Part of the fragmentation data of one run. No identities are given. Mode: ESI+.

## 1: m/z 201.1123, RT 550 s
# large [>50%]
111.0442
# medium [10-50%]
83.0494, 97.0650, 115.0755, 129.0548, 143.0705, 201.1123
# small [<10%]
161.0811, 169.0862

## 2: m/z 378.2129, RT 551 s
# large [>50%]
201.1124
# medium [10-50%]
111.0443, 143.0705
# small [<10%]
115.0755, 129.0548

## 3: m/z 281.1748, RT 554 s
# large [>50%]
137.0599
# medium [10-50%]
107.0857, 111.0441, 185.1328, 203.1433, 221.1174, 221.1533, 231.1385, 249.1488, 267.1593
# small [<10%]
79.0546, 81.0701, 95.0856, 105.0699, 109.0651, 119.0857, 125.0600, 133.1015, 135.0804, 147.0806, 147.1173, 149.0962, 151.0761, 161.0964, 175.1118, 175.1482, 213.1278, 281.1748

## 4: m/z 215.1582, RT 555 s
# large [>50%]
116.0530, 215.1582
# medium [10-50%]
83.0857, 88.0217, 142.0687

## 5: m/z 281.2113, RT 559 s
# large [>50%]
151.1120, 249.1852, 281.2105
# medium [10-50%]
81.0701, 93.0700, 95.0857, 99.0806, 113.0963, 119.0857, 133.1014, 137.0963, 165.1278
# small [<10%]
79.0545, 83.0858, 85.1014, 91.0544, 95.0494, 97.0649, 105.0700, 107.0857, 109.1013, 111.0806, 121.1015, 135.0806, 147.1170, 203.1797, 221.1903, 231.1747

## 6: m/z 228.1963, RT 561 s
# large [>50%]
95.0857, 109.1014, 175.1485
# medium [10-50%]
81.0702, 83.0858, 93.0700, 97.1013, 111.0807, 119.0858, 133.1014, 147.1171, 151.1484, 193.1590, 211.1695, 228.1962
# small [<10%]
79.0545, 85.0650, 91.0544, 97.0650, 105.0700, 107.0857, 111.1170, 121.1014, 123.0805, 123.1169, 135.1171, 137.0963, 149.1328

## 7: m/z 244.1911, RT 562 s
# large [>50%]
212.1649
# medium [10-50%]
100.0395, 115.0392
# small [<10%]
130.1593

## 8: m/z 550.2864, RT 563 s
# large [>50%]
187.0968, 201.1124
# medium [10-50%]
111.0443, 129.0548, 169.0864, 373.1868, 387.2023
# small [<10%]
83.0493, 101.0598, 115.0754, 143.0705, 147.0653, 161.0816, 227.1278, 245.1385

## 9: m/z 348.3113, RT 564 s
# large [>50%]
348.3123
# medium [10-50%]
118.0864, 162.1128
# small [<10%]
88.0759, 100.0759, 102.0915, 116.1072, 144.1021, 330.3003

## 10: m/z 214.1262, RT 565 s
# large [>50%]
102.0010
# medium [10-50%]
214.1262

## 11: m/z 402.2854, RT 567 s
# large [>50%]
286.2015
# medium [10-50%]
230.1392, 402.2857
# small [<10%]
172.1335

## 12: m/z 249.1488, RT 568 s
# large [>50%]
161.1328, 189.1276, 249.1492
# medium [10-50%]
83.0130, 105.0700, 119.0857, 133.1014, 143.0858, 147.0805, 147.1171, 156.0937, 161.0964, 171.1171, 175.0757, 175.1118, 188.0833, 189.0915, 199.1119, 202.0991, 217.1227
# small [<10%]
93.0700, 107.0857, 121.1012, 145.1015, 157.1016, 189.1637, 205.0862, 231.1382

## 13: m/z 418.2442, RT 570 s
# large [>50%]
129.0547, 201.1122
# medium [10-50%]
101.0598, 111.0441, 147.0653, 183.1017, 329.1595, 401.2174
# small [<10%]
83.0493, 255.1590, 311.1485

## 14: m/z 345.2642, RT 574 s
# large [>50%]
121.1012, 139.1118, 277.2162
# medium [10-50%]
79.0545, 81.0701, 85.1013, 93.0700, 95.0856, 97.0649, 97.1013, 99.0805, 105.0700, 107.0856, 113.0962, 119.0856, 131.0856, 135.1169, 141.1274, 147.1169, 149.0963, 151.1119, 155.1068, 165.1276, 167.1068, 183.1381, 217.1437, 295.2266, 309.2422

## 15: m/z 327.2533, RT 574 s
# large [>50%]
121.1013, 139.1118, 277.2162
# medium [10-50%]
79.0545, 81.0701, 85.1013, 93.0700, 95.0856, 97.0649, 97.1012, 99.0805, 107.0856, 111.1169, 113.0962, 131.0856, 141.1274, 147.1170, 149.0963, 151.1119, 155.1068, 165.1276, 167.1068, 183.1381, 217.1437, 295.2266, 309.2422
# small [<10%]
109.1013, 135.1169

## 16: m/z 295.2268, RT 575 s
# large [>50%]
295.2260
# medium [10-50%]
81.0702, 85.1014, 93.0701, 95.0857, 99.0806, 107.0857, 109.1014, 113.0963, 121.1014, 155.1069, 165.1277, 277.2162
# small [<10%]
79.0545, 83.0858, 95.0492, 97.1014, 105.0701, 119.0857, 125.0964, 133.1014, 135.1170, 145.1014, 147.1171, 151.1120, 161.1329, 163.1119, 179.1433

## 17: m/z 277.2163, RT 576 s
# large [>50%]
277.2157
# medium [10-50%]
79.0545, 81.0702, 93.0700, 95.0493, 95.0857, 105.0701, 107.0857, 109.1014, 113.0962, 119.0857, 121.1014, 131.0856, 133.1013, 135.1169, 145.1015, 147.1171, 149.0964, 149.1330, 161.1328, 163.1120, 165.1277, 171.1170, 185.1326, 199.1124, 217.1229, 245.1173, 259.2056

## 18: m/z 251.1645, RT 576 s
# large [>50%]
219.1384
# medium [10-50%]
105.0337, 131.0857, 145.1014, 149.0237, 163.0580, 163.0757, 173.1328, 177.0736, 191.0889, 191.1433, 251.1653
# small [<10%]
95.0856, 105.0699, 107.0857, 119.0858, 121.1011, 123.0808, 133.1013, 135.0804, 149.0416, 149.0965, 159.1172, 163.1118, 177.0911, 177.1277, 191.1070, 233.1538

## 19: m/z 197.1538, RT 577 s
# large [>50%]
197.1538
# medium [10-50%]
81.0702, 95.0857, 123.0806, 127.0755, 179.0262
# small [<10%]
79.0546, 83.0494, 83.0859, 85.0650, 91.0542, 93.0700, 97.1015, 105.0701, 107.0857, 109.0650, 109.1014, 119.0856, 121.1015, 123.1170, 135.1170, 137.0964, 137.1324, 141.0911, 147.1170, 151.1485, 165.1274, 179.1070

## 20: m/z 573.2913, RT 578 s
# large [>50%]
111.0443, 201.1124
# medium [10-50%]
83.0494, 115.0756, 129.0548, 143.0706, 169.0863, 227.1283, 387.2023
# small [<10%]
95.0857, 97.0650, 161.0811, 187.0969, 573.2902

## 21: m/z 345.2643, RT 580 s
# large [>50%]
85.1014, 113.0963, 277.2164
# medium [10-50%]
79.0545, 81.0702, 93.0701, 95.0857, 97.1014, 99.0806, 107.0857, 109.1014, 119.0858, 121.1014, 125.0963, 131.0857, 133.1015, 135.1170, 139.1120, 141.1275, 147.1171, 149.0964, 165.1277, 167.1070, 183.1383, 185.1175, 259.2062, 295.2269, 309.2425

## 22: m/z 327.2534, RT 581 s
# large [>50%]
85.1014, 113.0962, 277.2163
# medium [10-50%]
79.0546, 81.0701, 93.0700, 95.0857, 97.1013, 99.0807, 107.0857, 109.1013, 119.0858, 121.1013, 125.0963, 131.0856, 133.1014, 135.1169, 139.1119, 141.1276, 147.1169, 149.0963, 155.1068, 165.1276, 167.1068, 183.1383, 259.2054, 295.2266, 309.2434

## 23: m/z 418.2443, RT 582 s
# large [>50%]
201.1124, 401.2179
# medium [10-50%]
101.0599, 111.0442, 129.0548, 147.0654, 183.1019, 255.1593
# small [<10%]
83.0493

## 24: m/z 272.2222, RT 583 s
# large [>50%]
212.2012, 240.1962
# medium [10-50%]
130.1593
# small [<10%]
85.0650, 111.0442, 272.2219

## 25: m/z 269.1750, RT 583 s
# large [>50%]
123.0443, 137.0600
# medium [10-50%]
79.0546, 81.0338, 81.0702, 93.0701, 95.0493, 95.0858, 99.0442, 99.0806, 107.0493, 107.0857, 109.0649, 109.1015, 111.0443, 127.1120, 133.1014, 135.0807, 139.0756, 141.1276, 177.1277, 191.1434, 195.1384, 219.1385, 237.1488, 251.1640
# small [<10%]
141.0549, 169.1226

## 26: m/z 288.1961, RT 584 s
# large [>50%]
200.1436, 218.1544
# medium [10-50%]
125.0963, 146.0966, 172.1123
# small [<10%]
144.0810, 162.1279, 164.1072, 232.1700, 288.1977

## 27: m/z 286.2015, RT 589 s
# large [>50%]
195.1383, 269.1750
# small [<10%]
109.1013, 130.1592, 135.0806, 137.0964, 139.0755, 149.1328, 151.1484, 167.1432, 175.1485, 191.1433, 193.1590, 237.1489

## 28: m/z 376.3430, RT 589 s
# large [>50%]
376.3430
# medium [10-50%]
102.0915, 134.1178
# small [<10%]
75.0444, 85.1014, 88.0759, 89.0599, 116.1072, 132.1021, 146.1177, 300.2892, 318.3008, 332.3163

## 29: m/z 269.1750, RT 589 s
# large [>50%]
195.1383
# medium [10-50%]
95.0857, 107.0858, 109.1014, 123.1170, 135.0806, 137.0963, 139.0757, 149.1327, 151.1484, 191.1434, 237.1484
# small [<10%]
77.0059, 81.0702, 83.0858, 93.0700, 119.0856, 121.1015, 135.1170, 137.1324, 163.1483, 167.1434, 173.1329, 175.1483, 193.1588, 209.1543, 219.2110, 255.1596

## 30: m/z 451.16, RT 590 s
# large [>50%]
81.0702, 83.0494, 107.0855, 109.0651, 115.0757, 119.0858
# medium [10-50%]
79.0545, 93.0703, 95.0856, 101.0600, 105.0701, 109.1014, 121.0651, 121.1015, 131.0857, 133.1013, 135.0809, 145.1017, 147.1174, 149.0965, 157.1016, 159.1171, 163.1122, 171.1172, 185.1331, 273.1857, 287.1999, 341.1843

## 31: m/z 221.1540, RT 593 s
# large [>50%]
161.1329, 221.1541
# medium [10-50%]
81.0338, 81.0702, 91.0544, 93.0701, 95.0856, 105.0701, 107.0857, 109.1015, 119.0857, 123.0806, 133.1014, 137.0964, 147.0809, 161.0965, 165.0912, 175.1485, 177.1277, 185.1329, 193.1590, 203.1435
# small [<10%]
79.0545, 99.0807, 121.1014, 125.0599, 147.1172, 159.1175

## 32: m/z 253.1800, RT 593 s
# large [>50%]
221.1541
# medium [10-50%]
113.0963, 119.0858, 175.1485, 177.1277, 179.1433, 193.1590, 253.1808
# small [<10%]
81.0692, 85.1004, 91.0534, 93.0700, 95.0856, 99.0806, 105.0701, 109.1014, 121.1015, 123.0806, 125.0599, 133.1015, 137.0964, 139.0757, 147.0807, 151.0757, 161.1327, 179.1070, 185.1328, 203.1434

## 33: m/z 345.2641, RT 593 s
# large [>50%]
85.1013, 95.0856, 113.0961, 121.1012, 277.2162, 309.2421
# medium [10-50%]
79.0545, 81.0701, 83.0857, 93.0700, 97.1012, 99.0805, 107.0856, 109.1013, 119.0856, 125.0962, 131.0856, 139.1118, 147.1169, 149.0962, 157.1224, 165.1276, 167.1068, 185.1175, 193.1224, 259.2057, 291.2316, 295.2266

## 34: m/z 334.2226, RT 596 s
# large [>50%]
111.0442, 115.0755, 125.0962, 143.0704, 157.1226, 161.0811
# medium [10-50%]
83.0493, 83.0858, 88.1123, 97.0650, 97.1013, 101.0598, 129.0547, 147.0653, 267.1593, 303.1800
# small [<10%]
81.0702, 95.0859, 107.0855, 109.1010, 143.1069, 163.1116, 175.1344, 247.2060, 253.1433, 271.1554, 285.1715, 317.1992

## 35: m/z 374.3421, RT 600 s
# large [>50%]
374.3420
# medium [10-50%]
85.1013, 114.1278
# small [<10%]
83.0857, 126.1278, 127.1481, 135.0805, 166.1228, 191.1430, 248.2008, 261.2213, 292.2632

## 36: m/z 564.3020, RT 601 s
# large [>50%]
201.1123
# medium [10-50%]
111.0442, 387.2018
# small [<10%]
83.0494, 115.0754, 129.0547, 143.0704, 161.0810, 169.0861, 227.1277

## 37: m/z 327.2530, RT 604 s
# large [>50%]
85.1013, 95.0855, 113.0961, 121.1012, 139.1118, 277.2160
# medium [10-50%]
79.0544, 81.0701, 93.0699, 97.0648, 97.1012, 99.0804, 105.0699, 107.0856, 119.0856, 131.0855, 147.1169, 149.0962, 155.1067, 165.1275, 167.1067, 183.1380, 185.1173, 193.1224, 217.1436, 259.2056, 295.2264, 309.2421

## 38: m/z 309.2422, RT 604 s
# large [>50%]
277.2163
# medium [10-50%]
79.0545, 81.0701, 85.1013, 93.0700, 95.0492, 95.0856, 97.1013, 99.0806, 107.0856, 109.1013, 113.0962, 121.1013, 125.0962, 151.1120, 165.1277, 309.2422
# small [<10%]
83.0858, 91.0543, 105.0700, 119.0857, 133.1013, 135.1170, 139.1119, 147.1171, 161.1326, 203.1278, 259.2060

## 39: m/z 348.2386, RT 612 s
# large [>50%]
111.0441, 129.0547, 139.1118, 143.0704, 161.0810
# medium [10-50%]
81.0701, 83.0493, 95.0856, 97.0648, 101.0598, 115.0754, 121.1013, 147.0653, 171.1381, 267.1591, 299.1862, 317.1960
# small [<10%]
93.0700, 97.1012, 109.1011, 111.1169, 123.1169, 189.1486, 281.1746, 285.1689, 331.2138

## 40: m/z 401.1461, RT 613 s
# large [>50%]
242.9788, 401.1465
# small [<10%]
85.1013, 133.1012, 260.9893

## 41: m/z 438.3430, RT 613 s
# large [>50%]
89.0599, 133.0860, 195.1229, 239.2008
# medium [10-50%]
95.0857, 117.0548, 177.1126, 177.1640, 195.1743, 389.2894
# small [<10%]
81.0701, 83.0858, 85.0650, 93.0700, 97.1013, 107.0705, 107.0856, 109.1015, 111.0804, 111.1171, 121.1014, 135.1169, 151.0966, 211.1692, 223.1178, 227.2009, 421.3149

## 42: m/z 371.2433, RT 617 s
# large [>50%]
185.1538
# medium [10-50%]
111.0442, 127.1119, 169.0865, 371.2405
# small [<10%]
81.0701, 83.0494, 95.0855, 97.1011, 107.0858, 109.1013, 129.0547, 227.1277

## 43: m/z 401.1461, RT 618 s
# large [>50%]
242.9789, 401.1466
# small [<10%]
85.1014, 260.9894

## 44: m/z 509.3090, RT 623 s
# large [>50%]
509.3091
# medium [10-50%]
183.0630, 349.2354
# small [<10%]
331.2243

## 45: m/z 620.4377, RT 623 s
# large [>50%]
89.0599, 133.0862
# medium [10-50%]
87.0443, 93.0699, 121.0648, 147.0814, 165.0914, 177.1125, 217.1219, 233.1907, 277.2164, 536.9675, 538.9796, 603.4114
# small [<10%]
81.0701, 95.0856, 107.0524, 107.0854, 109.1015, 131.0704, 135.0809, 135.1167, 149.0967, 159.1170, 161.0600, 209.1181, 321.2427, 491.2849

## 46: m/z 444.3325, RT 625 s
# large [>50%]
89.0599, 121.0650, 315.1807
# medium [10-50%]
133.0862, 165.0914, 209.1176, 233.1905, 277.2163, 427.3062
# small [<10%]
93.0701, 147.0806, 177.1128, 199.0733, 227.1283, 271.1537

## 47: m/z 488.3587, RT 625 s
# large [>50%]
89.0599, 121.0650, 133.0862, 165.0914, 277.2164, 359.2072
# medium [10-50%]
85.1014, 113.0963, 147.0808, 177.1126, 209.1174, 233.1904, 278.2200, 310.2456, 471.3324
# small [<10%]
87.0443, 93.0701, 95.0858, 107.0856, 114.0997, 121.1014, 149.0964, 166.1311, 167.1071, 271.1540, 309.2430, 315.1823, 321.2419

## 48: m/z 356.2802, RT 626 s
# large [>50%]
121.0650, 227.1283
# medium [10-50%]
89.0599, 133.0861, 165.0914
# small [<10%]
93.0701, 139.0756, 147.0807, 209.1174

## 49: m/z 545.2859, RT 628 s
# large [>50%]
349.2356, 509.3094, 545.2854
# medium [10-50%]
183.0631

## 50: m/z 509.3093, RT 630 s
# large [>50%]
509.3093
# medium [10-50%]
183.0631, 349.2355
# small [<10%]
331.2245

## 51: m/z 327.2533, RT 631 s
# large [>50%]
277.2162, 295.2267
# medium [10-50%]
81.0701, 85.1014, 93.0700, 95.0856, 97.1013, 99.0805, 107.0857, 109.1013, 113.0962, 121.1013, 133.1013, 135.1169, 141.1275, 147.1170, 161.1327, 163.1120, 165.1277, 169.1225, 259.2059
# small [<10%]
79.0545, 83.0858, 119.0857, 125.0963, 145.1013, 151.1119, 309.2430

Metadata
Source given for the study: environmental samples
Instrument: Q Exactive
Sample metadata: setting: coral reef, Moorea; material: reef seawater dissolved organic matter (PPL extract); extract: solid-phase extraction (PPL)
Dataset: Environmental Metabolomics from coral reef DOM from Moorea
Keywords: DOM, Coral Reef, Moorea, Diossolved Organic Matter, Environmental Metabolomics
